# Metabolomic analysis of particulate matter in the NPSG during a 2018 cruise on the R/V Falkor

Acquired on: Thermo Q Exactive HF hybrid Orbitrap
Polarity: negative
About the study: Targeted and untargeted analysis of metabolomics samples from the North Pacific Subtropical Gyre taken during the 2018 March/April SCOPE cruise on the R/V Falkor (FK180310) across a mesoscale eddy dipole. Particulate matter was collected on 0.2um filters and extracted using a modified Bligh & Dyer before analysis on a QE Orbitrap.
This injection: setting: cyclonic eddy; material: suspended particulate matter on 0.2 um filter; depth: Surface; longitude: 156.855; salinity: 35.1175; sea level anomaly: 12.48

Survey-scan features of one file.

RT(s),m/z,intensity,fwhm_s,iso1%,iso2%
666,172.010,1.9e5,5,-,-
667,61.027,2.4e5,14,-,-
667,160.051,1.2e5,11,-,-
668,82.029,3.7e5,5,-,-
668,122.035,1.9e5,4,-,-
669,132.029,6.5e5,15,-,-
669,227.418,1.6e5,17,-,-
669,88.039,1.2e5,27,-,-
670,61.027,2.2e5,21,-,-
671,191.056,5.2e5,96,-,-
671,131.034,6.2e5,85,-,-
671,61.004,1.5e5,19,-,-
671,333.156,9.2e4,5,-,-
672,135.982,1.4e5,24,-,-
672,117.003,1.0e5,39,-,-
672,184.007,9.6e4,6,-,-
673,96.911,1.6e5,15,-,-
673,157.086,1.0e5,7,-,-
674,61.010,1.6e5,12,-,-
674,87.019,8.5e4,4,-,-
675,91.021,2.0e5,185,-,-
676,101.034,1.4e5,75,-,-
677,60.870,5.3e5,19,-,-
677,60.979,1.6e5,24,-,-
677,144.056,1.1e5,7,-,-
677,271.119,9.0e4,8,-,-
679,150.959,1.5e5,136,-,-
679,233.103,1.2e5,23,-,-
679,83.993,1.2e5,32,-,-
679,291.145,8.4e4,9,-,-
680,61.005,1.2e5,13,-,-
680,94.963,1.2e5,11,-,-
681,132.867,5.9e5,4,-,-
681,348.870,5.5e5,7,-,-
681,154.946,2.3e5,6,-,-
681,80.011,1.5e5,56,-,-
681,241.108,9.7e4,16,-,-
681,196.025,1.9e5,62,-,-
681,213.149,1.7e5,89,-,-
681,333.156,1.2e5,6,-,-
681,125.035,9.5e4,10,-,-
682,173.008,2.1e5,60,-,-
682,187.061,1.5e5,10,-,-
682,60.974,1.4e5,33,-,-
682,146.071,1.1e5,9,-,-
683,177.040,3.0e5,64,-,-
683,71.013,1.0e5,6,-,-
684,215.092,2.2e5,16,-,-
684,147.067,1.7e5,9,-,-
684,136.076,1.2e5,76,-,-
685,135.944,1.0e5,18,-,-
685,257.103,9.1e4,9,-,-
686,103.039,1.6e5,8,-,-
686,61.009,1.5e5,15,-,-
687,149.962,1.5e5,27,-,-
687,116.927,8.6e4,29,-,-
688,61.017,4.3e5,22,-,-
690,61.002,5.3e5,9,-,-
691,94.913,2.3e5,15,-,-
691,77.053,1.9e5,14,-,-
691,83.993,1.0e5,8,-,-
691,111.019,1.3e5,9,-,-
691,333.156,1.0e5,5,-,-
691,134.071,8.3e4,5,-,-
692,134.035,2.9e5,7,-,-
692,157.086,1.3e5,24,-,-
693,145.051,7.0e5,7,-,-
693,65.013,5.6e5,7,-,-
693,66.009,4.4e5,5,-,-
693,122.035,4.3e5,13,-,-
693,136.051,3.9e5,16,-,-
693,65.997,2.7e5,8,-,-
693,227.417,1.8e5,15,-,-
693,111.055,1.8e5,13,-,-
693,96.008,1.8e5,72,-,-
693,97.040,1.2e5,22,-,-
694,60.979,1.5e5,19,-,-
695,96.911,2.1e5,7,-,-
695,93.008,2.1e5,10,-,-
695,149.046,1.7e5,12,-,-
695,152.947,9.6e4,9,-,-
695,174.940,8.7e4,9,-,-
696,60.869,6.0e5,5,-,-
696,73.028,4.4e5,120,-,-
696,128.034,1.3e5,8,-,-
698,157.051,6.3e5,5,-,-
698,171.067,5.5e5,5,-,-
698,118.040,5.4e5,6,-,-
698,120.056,5.4e5,9,-,-
698,121.051,5.3e5,6,-,-
698,105.045,4.5e5,14,-,-
698,133.051,4.0e5,5,-,-
698,90.009,3.7e5,8,-,-
698,147.067,2.8e5,11,-,-
698,186.078,2.5e5,14,-,-
698,150.066,2.3e5,13,-,-
698,162.067,2.2e5,15,-,-
698,172.062,2.1e5,9,-,-
698,160.051,2.0e5,10,-,-
698,60.974,1.9e5,17,-,-
